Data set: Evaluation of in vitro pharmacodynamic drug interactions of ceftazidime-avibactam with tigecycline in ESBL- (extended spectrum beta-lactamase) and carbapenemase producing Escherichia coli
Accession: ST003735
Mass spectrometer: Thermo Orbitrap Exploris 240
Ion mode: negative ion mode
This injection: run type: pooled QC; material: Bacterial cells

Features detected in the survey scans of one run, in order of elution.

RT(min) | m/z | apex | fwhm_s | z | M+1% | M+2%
1.63 | 412.319 | 1.2e5 | 6 | - | - | -
1.64 | 285.113 | 1.8e5 | 2 | - | - | -
1.64 | 196.071 | 1.3e5 | 5 | - | - | -
1.65 | 173.083 | 2.7e5 | 4 | - | - | -
1.65 | 181.992 | 2.5e5 | 5 | - | - | -
1.65 | 185.083 | 1.7e5 | 3 | - | - | -
1.65 | 136.863 | 1.3e5 | 4 | - | - | -
1.65 | 137.025 | 9.7e4 | 4 | - | - | -
1.65 | 247.059 | 8.9e4 | 4 | - | - | -
1.66 | 166.059 | 1.0e6 | 7 | 1 | 4 | -
1.67 | 83.025 | 2.1e6 | 3 | - | - | -
1.67 | 109.041 | 1.4e6 | 2 | - | - | -
1.67 | 91.030 | 1.3e6 | 3 | - | - | -
1.67 | 132.057 | 8.9e5 | 2 | - | - | -
1.67 | 145.052 | 8.6e5 | 2 | - | - | -
1.67 | 107.045 | 7.5e5 | 3 | - | - | -
1.67 | 130.041 | 6.4e5 | 2 | - | - | -
1.67 | 92.025 | 5.1e5 | 3 | - | - | -
1.67 | 118.041 | 5.1e5 | 3 | - | - | -
1.67 | 138.067 | 2.3e5 | 3 | - | - | -
1.67 | 121.041 | 9.3e4 | 7 | - | - | -
1.68 | 112.017 | 1.4e5 | 4 | - | - | -
1.69 | 163.040 | 1.0e6 | 6 | - | - | -
1.69 | 167.837 | 7.9e5 | 15 | - | - | -
1.69 | 186.114 | 2.9e5 | 5 | - | - | -
1.69 | 91.055 | 2.2e5 | 6 | - | - | -
1.70 | 245.029 | 4.1e5 | 3 | - | - | -
1.70 | 112.017 | 3.8e5 | 2 | - | - | -
1.70 | 133.992 | 3.7e5 | 4 | - | - | -
1.70 | 265.148 | 2.3e5 | 5 | 1 | 14 | -
1.70 | 136.863 | 1.8e5 | 3 | - | - | -
1.70 | 261.003 | 1.4e5 | 3 | - | - | -
1.70 | 328.169 | 9.2e4 | 28 | - | - | -
1.70 | 73.021 | 8.8e4 | 5 | - | - | -
1.70 | 153.023 | 8.5e4 | 3 | - | - | -
1.71 | 61.018 | 2.1e6 | 4 | - | - | -
1.71 | 193.023 | 1.7e5 | 3 | - | - | -
1.71 | 208.919 | 1.1e5 | 4 | - | - | -
1.71 | 73.029 | 9.0e4 | 6 | - | - | -
1.73 | 106.041 | 1.3e6 | 2 | - | - | -
1.73 | 160.936 | 9.5e4 | 28 | - | - | -
1.74 | 169.834 | 7.5e5 | 44 | - | - | -
1.74 | 171.832 | 3.1e5 | 9 | - | - | -
1.75 | 109.041 | 5.2e5 | 3 | - | - | -
1.75 | 107.036 | 3.1e5 | 3 | - | - | -
1.75 | 132.057 | 2.4e5 | 3 | - | - | -
1.75 | 107.045 | 2.3e5 | 3 | - | - | -
1.75 | 130.041 | 2.0e5 | 3 | - | - | -
1.75 | 157.052 | 1.8e5 | 3 | - | - | -
1.75 | 171.068 | 1.8e5 | 3 | - | - | -
1.75 | 133.052 | 1.7e5 | 3 | - | - | -
1.75 | 118.041 | 1.4e5 | 3 | - | - | -
1.75 | 186.079 | 1.2e5 | 6 | - | - | -
1.75 | 159.068 | 1.2e5 | 3 | - | - | -
1.75 | 131.036 | 1.2e5 | 3 | - | - | -
1.75 | 121.052 | 1.1e5 | 3 | - | - | -
1.75 | 136.052 | 1.0e5 | 3 | - | - | -
1.75 | 122.036 | 8.8e4 | 6 | - | - | -
1.75 | 147.068 | 8.7e4 | 3 | - | - | -
1.75 | 144.057 | 8.7e4 | 3 | - | - | -
1.75 | 163.084 | 7.9e4 | 6 | - | - | -
1.76 | 180.034 | 6.2e5 | 6 | 1 | 5 | -
1.76 | 145.087 | 2.0e5 | 16 | - | - | -
1.76 | 285.146 | 1.8e5 | 7 | 1 | 16 | -
1.79 | 155.874 | 2.9e5 | 4 | - | - | -
1.79 | 315.095 | 1.2e5 | 5 | - | - | -
1.79 | 171.068 | 1.2e5 | 3 | - | - | -
1.79 | 157.873 | 1.0e5 | 3 | - | - | -
1.81 | 181.018 | 1.2e5 | 4 | - | - | -
1.81 | 173.829 | 1.2e5 | 41 | - | - | -
1.81 | 194.856 | 8.9e4 | 41 | - | - | -
1.82 | 233.105 | 2.3e5 | 5 | 1 | 13 | -
1.82 | 329.153 | 1.2e5 | 43 | 1 | 25 | -
1.84 | 136.863 | 2.4e5 | 12 | - | - | -
1.84 | 271.167 | 1.8e5 | 7 | 1 | 12 | -
1.84 | 166.051 | 1.4e5 | 7 | - | - | -
1.86 | 267.092 | 1.5e5 | 6 | - | - | -
1.86 | 512.207 | 1.0e5 | 4 | - | - | -
1.87 | 107.036 | 2.1e5 | 3 | - | - | -
1.87 | 145.052 | 1.2e5 | 3 | - | - | -
1.87 | 263.044 | 1.2e5 | 4 | - | - | -
1.88 | 132.868 | 9.9e5 | 85 | - | - | -
1.88 | 203.035 | 5.6e5 | 4 | 1 | 13 | -
1.88 | 100.934 | 1.1e5 | 8 | - | - | -
1.88 | 202.027 | 9.8e4 | 4 | - | - | -
1.88 | 130.944 | 7.8e4 | 7 | - | - | -
1.89 | 61.018 | 2.1e6 | 2 | - | - | -
1.89 | 134.865 | 4.8e5 | 114 | - | - | -
1.89 | 214.145 | 1.1e5 | 9 | - | - | -
1.91 | 134.866 | 2.5e5 | 118 | - | - | -
1.92 | 253.217 | 7.3e5 | 130 | - | - | -
1.92 | 210.932 | 9.0e4 | 21 | - | - | -
1.93 | 342.240 | 7.9e5 | 7 | 1 | 16 | -
1.93 | 378.217 | 4.5e5 | 8 | 1 | 18 | 33
1.93 | 405.236 | 4.1e5 | 8 | 1 | 20 | -
1.93 | 208.935 | 2.1e5 | 39 | - | - | -
1.95 | 156.991 | 3.3e5 | 27 | - | - | -
1.95 | 254.221 | 1.2e5 | 94 | - | - | -
1.95 | 286.912 | 8.0e4 | 38 | - | - | -
1.95 | 60.017 | 7.8e4 | 4 | - | - | -
1.96 | 171.068 | 9.9e4 | 6 | - | - | -
1.97 | 390.181 | 1.6e5 | 19 | 1 | 23 | -
1.98 | 147.012 | 9.6e4 | 6 | - | - | -
2.00 | 106.041 | 1.9e6 | 5 | - | - | -
2.00 | 378.162 | 1.1e5 | 18 | 1 | 24 | -
2.01 | 167.837 | 8.1e5 | 21 | - | - | -
2.01 | 171.832 | 3.1e5 | 33 | - | - | -
2.01 | 232.925 | 1.3e5 | 55 | - | - | -
2.02 | 170.833 | 2.0e5 | 33 | - | - | -
2.03 | 376.165 | 3.4e5 | 20 | 1 | 18 | -
2.03 | 403.184 | 3.2e5 | 18 | 1 | 18 | -
2.03 | 65.999 | 7.8e4 | 10 | - | - | -
2.05 | 168.836 | 1.3e5 | 33 | - | - | -
2.06 | 61.018 | 2.0e6 | 4 | - | - | -
2.06 | 136.863 | 2.0e5 | 6 | - | - | -
2.06 | 179.038 | 1.3e5 | 39 | - | - | -
2.06 | 320.074 | 9.7e4 | 6 | - | - | -
2.06 | 309.170 | 8.6e4 | 11 | - | - | -
2.06 | 293.055 | 8.0e4 | 6 | - | - | -
2.08 | 109.041 | 3.1e5 | 3 | - | - | -
2.08 | 107.036 | 1.8e5 | 3 | - | - | -
2.08 | 171.068 | 1.7e5 | 3 | - | - | -
2.08 | 145.052 | 1.7e5 | 3 | - | - | -
2.08 | 107.045 | 1.6e5 | 5 | - | - | -
2.08 | 132.057 | 1.4e5 | 3 | - | - | -
2.08 | 203.940 | 1.4e5 | 3 | - | - | -
2.08 | 157.052 | 1.3e5 | 3 | - | - | -
2.08 | 130.041 | 1.3e5 | 3 | - | - | -
2.08 | 186.079 | 1.3e5 | 3 | - | - | -
2.08 | 159.068 | 1.2e5 | 3 | - | - | -
2.08 | 163.063 | 1.1e5 | 3 | - | - | -
2.08 | 131.037 | 1.0e5 | 3 | - | - | -
2.08 | 133.052 | 1.0e5 | 3 | - | - | -
2.08 | 118.041 | 8.8e4 | 3 | - | - | -
2.08 | 172.063 | 8.1e4 | 3 | - | - | -
2.08 | 148.052 | 7.9e4 | 3 | - | - | -
2.09 | 61.018 | 2.2e6 | 3 | - | - | -
2.10 | 124.992 | 1.8e6 | 2 | - | - | -
2.11 | 136.863 | 2.0e5 | 5 | - | - | -
2.11 | 180.924 | 1.8e5 | 51 | - | - | -
2.13 | 417.200 | 1.9e5 | 19 | - | - | -
2.14 | 480.203 | 3.8e5 | 4 | 1 | 21 | 5
2.14 | 209.969 | 2.8e5 | 5 | - | - | -
2.14 | 354.204 | 1.6e5 | 19 | - | - | -
2.14 | 96.960 | 1.5e5 | 6 | - | - | -
2.15 | 466.187 | 3.6e5 | 6 | 1 | 22 | -
2.16 | 248.080 | 1.7e5 | 15 | - | - | -
2.17 | 690.507 | 1.1e5 | 7 | - | - | -
2.19 | 165.023 | 1.5e5 | 6 | - | - | -
2.19 | 172.830 | 1.0e5 | 15 | - | - | -
2.22 | 126.953 | 5.1e5 | 5 | - | - | -
2.22 | 145.052 | 9.1e4 | 3 | - | - | -
2.22 | 497.168 | 8.1e4 | 16 | - | - | -
2.24 | 61.018 | 2.2e6 | 9 | - | - | -
2.25 | 115.040 | 7.7e5 | 6 | 1 | 5 | -
2.25 | 157.052 | 9.3e4 | 4 | - | - | -
2.26 | 83.025 | 8.2e5 | 13 | 1 | 2 | -
2.26 | 107.036 | 2.0e5 | 2 | - | - | -
2.26 | 124.052 | 1.5e5 | 4 | - | - | -
2.26 | 145.052 | 1.4e5 | 2 | - | - | -
2.26 | 132.057 | 1.4e5 | 3 | - | - | -
2.26 | 107.045 | 1.3e5 | 2 | - | - | -
2.26 | 92.026 | 9.8e4 | 5 | - | - | -
2.26 | 130.041 | 9.0e4 | 5 | - | - | -
2.26 | 159.068 | 8.2e4 | 6 | - | - | -
2.26 | 65.999 | 8.2e4 | 4 | - | - | -
2.26 | 133.052 | 8.1e4 | 3 | - | - | -
2.26 | 118.041 | 8.1e4 | 4 | - | - | -
2.31 | 134.047 | 1.6e6 | 5 | 1 | 5 | -
2.32 | 136.863 | 1.7e5 | 3 | - | - | -
2.32 | 231.946 | 1.4e5 | 8 | - | - | -
2.33 | 61.018 | 2.1e6 | 3 | - | - | -
2.33 | 146.966 | 5.3e5 | 33 | - | - | -
2.33 | 197.043 | 2.3e5 | 8 | - | - | -
2.33 | 233.944 | 8.9e4 | 8 | - | - | -
2.33 | 233.105 | 8.4e4 | 9 | - | - | -
2.34 | 106.041 | 1.1e6 | 2 | 1 | 15 | -
2.36 | 243.172 | 3.7e5 | 13 | 1 | 13 | -
2.36 | 109.041 | 3.6e5 | 3 | - | - | -
2.36 | 145.052 | 2.0e5 | 2 | - | - | -
2.36 | 107.036 | 2.0e5 | 3 | - | - | -
2.36 | 132.057 | 1.8e5 | 3 | - | - | -
2.36 | 130.041 | 1.1e5 | 3 | - | - | -
2.36 | 131.036 | 9.2e4 | 4 | - | - | -
2.37 | 157.052 | 1.1e5 | 2 | - | - | -
2.37 | 120.057 | 1.0e5 | 6 | - | - | -
2.37 | 171.068 | 9.8e4 | 2 | - | - | -
2.37 | 186.079 | 8.9e4 | 3 | - | - | -
2.37 | 123.057 | 8.0e4 | 3 | - | - | -
2.37 | 159.068 | 7.8e4 | 2 | - | - | -
2.37 | 163.063 | 7.7e4 | 3 | - | - | -
2.38 | 82.954 | 1.4e6 | 2 | - | - | -
2.39 | 131.072 | 4.2e5 | 22 | 1 | 7 | -
2.39 | 372.161 | 8.5e4 | 8 | - | - | -
2.40 | 302.066 | 1.4e6 | 10 | 1 | 11 | 31
2.40 | 329.085 | 6.2e5 | 9 | 1 | 11 | -
2.41 | 61.018 | 2.2e6 | 8 | - | - | -
2.41 | 326.111 | 1.5e6 | 8 | 1 | 12 | 1
2.41 | 135.031 | 4.2e5 | 11 | - | - | -
2.41 | 312.095 | 2.5e5 | 8 | 1 | 13 | -
2.41 | 309.171 | 1.1e5 | 13 | 1 | 21 | -
2.41 | 145.052 | 8.3e4 | 3 | - | - | -
2.42 | 266.090 | 4.9e5 | 8 | 1 | 11 | -
2.43 | 84.951 | 1.6e6 | 6 | - | - | -
2.43 | 167.932 | 3.6e5 | 6 | - | - | -
2.43 | 350.052 | 2.8e5 | 5 | 1 | 10 | 35
2.43 | 136.863 | 1.9e5 | 13 | - | - | -
2.43 | 60.017 | 9.2e4 | 4 | - | - | -
2.45 | 133.992 | 3.1e5 | 3 | - | - | -
2.45 | 188.898 | 1.9e5 | 4 | - | - | -
2.45 | 190.895 | 1.4e5 | 4 | - | - | -
2.45 | 169.929 | 1.1e5 | 6 | - | - | -
2.46 | 61.988 | 2.1e6 | 4 | - | - | -
2.46 | 424.150 | 3.4e5 | 6 | 1 | 20 | 29
2.46 | 327.024 | 8.9e4 | 6 | - | - | -
2.46 | 377.138 | 8.3e4 | 6 | 1 | 22 | 36
2.47 | 141.017 | 1.3e6 | 108 | - | - | -
2.48 | 155.002 | 5.0e5 | 6 | - | - | -
2.50 | 171.832 | 1.6e5 | 7 | - | - | -
2.53 | 146.966 | 5.7e5 | 3 | - | - | -
2.53 | 80.965 | 1.1e5 | 6 | - | - | -
2.54 | 133.992 | 1.7e6 | 6 | 1 | 3 | 5
2.54 | 374.173 | 8.0e4 | 7 | 1 | 22 | -
2.56 | 61.018 | 2.2e6 | 9 | - | - | -
2.57 | 83.025 | 7.1e5 | 16 | - | - | -
2.57 | 65.015 | 5.5e5 | 13 | - | - | -
2.57 | 109.041 | 3.3e5 | 3 | - | - | -
2.57 | 107.036 | 2.0e5 | 3 | - | - | -
2.57 | 107.045 | 1.6e5 | 3 | - | - | -
2.57 | 132.057 | 1.5e5 | 3 | - | - | -
2.57 | 120.057 | 1.2e5 | 3 | - | - | -
2.57 | 130.041 | 1.1e5 | 3 | - | - | -
2.57 | 159.068 | 1.0e5 | 3 | - | - | -
2.57 | 203.940 | 1.0e5 | 13 | - | - | -
2.57 | 157.052 | 9.8e4 | 3 | - | - | -
2.57 | 133.052 | 9.3e4 | 4 | - | - | -
2.57 | 186.079 | 9.0e4 | 3 | - | - | -
2.57 | 118.041 | 8.4e4 | 3 | - | - | -
2.57 | 163.063 | 7.6e4 | 8 | - | - | -
2.58 | 236.953 | 8.8e4 | 16 | - | - | -
2.59 | 264.030 | 2.3e5 | 6 | 1 | 10 | -
2.59 | 168.836 | 1.3e5 | 13 | - | - | -
2.59 | 172.830 | 9.4e4 | 14 | - | - | -
2.60 | 61.018 | 2.0e6 | 2 | - | - | -
2.60 | 170.833 | 1.9e5 | 13 | - | - | -
2.61 | 146.966 | 6.3e5 | 8 | - | - | -
2.61 | 171.832 | 1.7e5 | 9 | - | - | -
2.62 | 61.018 | 2.1e6 | 4 | - | - | -
2.62 | 61.989 | 8.9e4 | 3 | - | - | -
2.63 | 194.906 | 2.5e5 | 13 | - | - | -
2.63 | 94.995 | 1.9e5 | 6 | - | - | -
2.64 | 171.068 | 9.5e4 | 6 | - | - | -
2.64 | 186.079 | 8.2e4 | 4 | - | - | -
2.64 | 194.974 | 7.9e4 | 3 | - | - | -
2.65 | 121.030 | 4.0e5 | 17 | - | - | -
2.65 | 241.996 | 7.7e4 | 8 | - | - | -
2.68 | 202.109 | 9.3e4 | 10 | - | - | -
2.69 | 179.038 | 1.2e5 | 30 | - | - | -
2.70 | 65.015 | 3.9e5 | 7 | - | - | -
2.72 | 376.165 | 3.9e5 | 12 | 1 | 18 | 34
2.72 | 136.863 | 2.0e5 | 7 | - | - | -
2.73 | 340.188 | 9.9e5 | 9 | 1 | 17 | -
2.73 | 403.184 | 6.9e5 | 10 | 1 | 18 | 3
2.74 | 106.041 | 1.7e6 | 4 | - | - | -
2.76 | 121.030 | 1.1e6 | 7 | 1 | 9 | -
2.76 | 232.930 | 1.1e5 | 9 | - | - | -
2.76 | 158.939 | 9.8e4 | 168 | - | - | -
2.77 | 379.101 | 3.7e5 | 7 | 1 | 14 | -
2.77 | 294.055 | 8.1e4 | 7 | - | - | -
2.78 | 192.990 | 1.1e5 | 12 | - | - | -
2.79 | 217.034 | 1.6e5 | 10 | 1 | 11 | -
2.79 | 136.028 | 1.4e5 | 8 | - | - | -
2.79 | 60.017 | 1.1e5 | 6 | - | - | -
2.80 | 65.015 | 4.2e5 | 4 | - | - | -
2.80 | 115.004 | 3.2e5 | 14 | 1 | 6 | -
2.80 | 171.008 | 1.5e5 | 11 | - | - | -
2.81 | 293.052 | 5.6e5 | 9 | - | - | -
2.81 | 220.009 | 3.3e5 | 13 | - | - | -
2.81 | 309.026 | 3.0e5 | 9 | - | - | -
2.82 | 136.991 | 9.7e4 | 10 | - | - | -
2.82 | 234.957 | 8.1e4 | 9 | - | - | -
2.83 | 73.030 | 9.9e5 | 8 | - | - | -
2.83 | 146.966 | 5.8e5 | 4 | - | - | -
2.83 | 314.209 | 2.1e5 | 9 | 1 | 23 | -
2.84 | 71.014 | 1.6e5 | 15 | - | - | -
2.85 | 61.018 | 2.2e6 | 15 | - | - | -
2.85 | 377.205 | 9.2e4 | 8 | - | - | -
2.86 | 136.863 | 1.9e5 | 9 | - | - | -
2.88 | 65.015 | 6.0e5 | 6 | - | - | -
2.88 | 133.052 | 9.1e4 | 4 | - | - | -
2.90 | 101.025 | 1.5e5 | 14 | - | - | -
2.91 | 155.002 | 4.3e5 | 4 | - | - | -
2.91 | 110.976 | 3.9e5 | 6 | - | - | -
2.91 | 109.041 | 2.6e5 | 4 | - | - | -
2.91 | 145.052 | 1.6e5 | 6 | - | - | -
2.91 | 107.036 | 1.6e5 | 3 | - | - | -
2.91 | 107.045 | 1.3e5 | 4 | - | - | -
2.91 | 124.052 | 1.2e5 | 4 | - | - | -
2.91 | 132.057 | 1.2e5 | 3 | - | - | -
2.91 | 130.041 | 1.0e5 | 4 | - | - | -
2.91 | 157.052 | 9.9e4 | 4 | - | - | -
2.91 | 171.068 | 9.7e4 | 3 | - | - | -
2.91 | 120.057 | 8.6e4 | 4 | - | - | -
2.91 | 186.079 | 8.6e4 | 4 | - | - | -
2.91 | 159.068 | 8.5e4 | 3 | - | - | -
2.92 | 172.958 | 1.4e5 | 14 | - | - | -
2.93 | 167.837 | 3.3e5 | 4 | - | - | -
2.95 | 129.020 | 1.9e5 | 17 | - | - | -
2.95 | 190.037 | 9.0e4 | 14 | - | - | -
2.96 | 61.018 | 2.0e6 | 2 | - | - | -
2.96 | 106.041 | 1.5e6 | 2 | - | - | -
2.96 | 156.991 | 3.3e5 | 50 | - | - | -
2.97 | 155.002 | 4.4e5 | 4 | - | - | -
2.97 | 168.836 | 1.6e5 | 13 | - | - | -
2.97 | 136.863 | 1.5e5 | 8 | - | - | -
2.98 | 61.018 | 2.0e6 | 2 | - | - | -
2.98 | 167.837 | 4.1e5 | 6 | - | - | -
2.98 | 170.833 | 2.5e5 | 12 | - | - | -
2.98 | 172.098 | 1.5e5 | 10 | 1 | 9 | -
2.99 | 65.015 | 3.7e5 | 11 | - | - | -
3.01 | 61.018 | 2.1e6 | 5 | - | - | -
3.01 | 169.834 | 3.9e5 | 13 | - | - | -
3.01 | 171.832 | 1.5e5 | 13 | - | - | -
3.01 | 172.830 | 1.3e5 | 12 | - | - | -
3.01 | 149.028 | 1.1e5 | 23 | - | - | -
3.02 | 229.156 | 7.2e5 | 18 | 1 | 10 | -
3.03 | 61.018 | 2.0e6 | 3 | - | - | -
3.03 | 180.924 | 1.7e5 | 43 | - | - | -
3.05 | 157.124 | 2.0e5 | 113 | - | - | -
3.05 | 171.068 | 1.3e5 | 3 | - | - | -
3.05 | 107.036 | 1.1e5 | 4 | - | - | -
3.05 | 186.079 | 9.7e4 | 3 | - | - | -
3.05 | 132.057 | 8.8e4 | 4 | - | - | -
3.05 | 145.052 | 8.7e4 | 4 | - | - | -
3.05 | 163.063 | 8.3e4 | 3 | - | - | -
3.05 | 107.045 | 8.1e4 | 4 | - | - | -
3.05 | 203.940 | 7.8e4 | 8 | - | - | -
3.06 | 194.856 | 1.6e5 | 3 | - | - | -
3.07 | 61.018 | 2.0e6 | 2 | - | - | -
3.07 | 136.863 | 1.6e5 | 10 | - | - | -
3.08 | 209.949 | 1.3e6 | 3 | - | - | -
3.08 | 155.002 | 4.6e5 | 8 | - | - | -
3.09 | 146.966 | 2.2e6 | 5 | - | - | -
3.10 | 61.018 | 2.1e6 | 4 | - | - | -
3.12 | 197.852 | 1.9e5 | 11 | - | - | -
3.12 | 217.878 | 1.7e5 | 11 | - | - | -
3.12 | 195.855 | 1.7e5 | 12 | - | - | -
3.14 | 73.030 | 9.1e5 | 6 | - | - | -
3.14 | 356.172 | 3.7e5 | 47 | - | - | -
3.15 | 243.899 | 1.1e6 | 9 | - | - | -
3.15 | 221.875 | 5.9e5 | 8 | - | - | -
3.15 | 245.895 | 4.3e5 | 9 | - | - | -
3.15 | 248.894 | 2.6e5 | 6 | - | - | -
3.15 | 159.887 | 1.5e5 | 9 | - | - | -
3.15 | 417.873 | 1.2e5 | 8 | - | - | -
3.15 | 250.892 | 1.2e5 | 5 | - | - | -
3.15 | 240.902 | 1.1e5 | 6 | - | - | -
3.15 | 225.927 | 9.0e4 | 7 | - | - | -
3.15 | 518.824 | 8.1e4 | 7 | - | - | -
3.16 | 223.873 | 3.1e5 | 8 | - | - | -
3.16 | 198.904 | 2.9e5 | 7 | - | - | -
3.16 | 161.914 | 2.8e5 | 9 | - | - | -
3.16 | 433.847 | 1.2e5 | 8 | - | - | -
3.16 | 231.944 | 1.1e5 | 8 | - | - | -
3.17 | 162.940 | 1.7e5 | 9 | - | - | -
3.17 | 225.870 | 8.7e4 | 8 | - | - | -
3.17 | 63.993 | 8.1e4 | 13 | - | - | -
3.18 | 132.868 | 6.0e5 | 38 | - | - | -
3.18 | 194.856 | 2.2e5 | 12 | - | - | -
3.18 | 304.115 | 1.6e5 | 13 | - | - | -
3.22 | 196.853 | 1.4e5 | 14 | - | - | -
3.23 | 136.863 | 1.5e5 | 3 | - | - | -
3.27 | 61.018 | 2.1e6 | 3 | - | - | -
3.28 | 129.056 | 3.9e5 | 14 | - | - | -
3.28 | 153.020 | 2.1e5 | 20 | 1 | 8 | -
3.28 | 136.863 | 1.4e5 | 3 | - | - | -
3.29 | 61.018 | 2.1e6 | 3 | - | - | -
3.29 | 167.837 | 4.5e5 | 23 | - | - | -
3.29 | 171.832 | 1.5e5 | 20 | - | - | -
3.31 | 106.041 | 1.3e6 | 9 | 1 | 7 | -
3.31 | 155.002 | 4.7e5 | 9 | 1 | 3 | -
3.31 | 171.068 | 1.0e5 | 4 | - | - | -
3.32 | 99.009 | 9.9e5 | 8 | - | - | -
3.32 | 170.833 | 1.7e5 | 24 | - | - | -
3.33 | 61.018 | 2.1e6 | 3 | - | - | -
3.33 | 107.036 | 9.5e4 | 5 | - | - | -
3.33 | 213.038 | 9.4e4 | 11 | - | - | -
3.33 | 132.057 | 8.1e4 | 4 | - | - | -
3.34 | 65.015 | 5.0e5 | 16 | - | - | -
3.34 | 169.834 | 4.1e5 | 23 | - | - | -
3.34 | 145.052 | 1.1e5 | 4 | - | - | -
3.36 | 99.009 | 1.0e6 | 5 | 1 | 4 | -
3.36 | 131.035 | 4.7e5 | 12 | 1 | 6 | -
3.36 | 172.830 | 1.0e5 | 23 | 1 | 9 | -
3.37 | 61.018 | 2.1e6 | 8 | - | - | -
3.37 | 136.863 | 1.6e5 | 4 | - | - | -
3.38 | 168.836 | 1.1e5 | 23 | - | - | -
3.41 | 162.042 | 9.5e4 | 13 | - | - | -
3.42 | 156.991 | 3.2e5 | 57 | - | - | -
3.44 | 73.030 | 1.0e6 | 16 | - | - | -
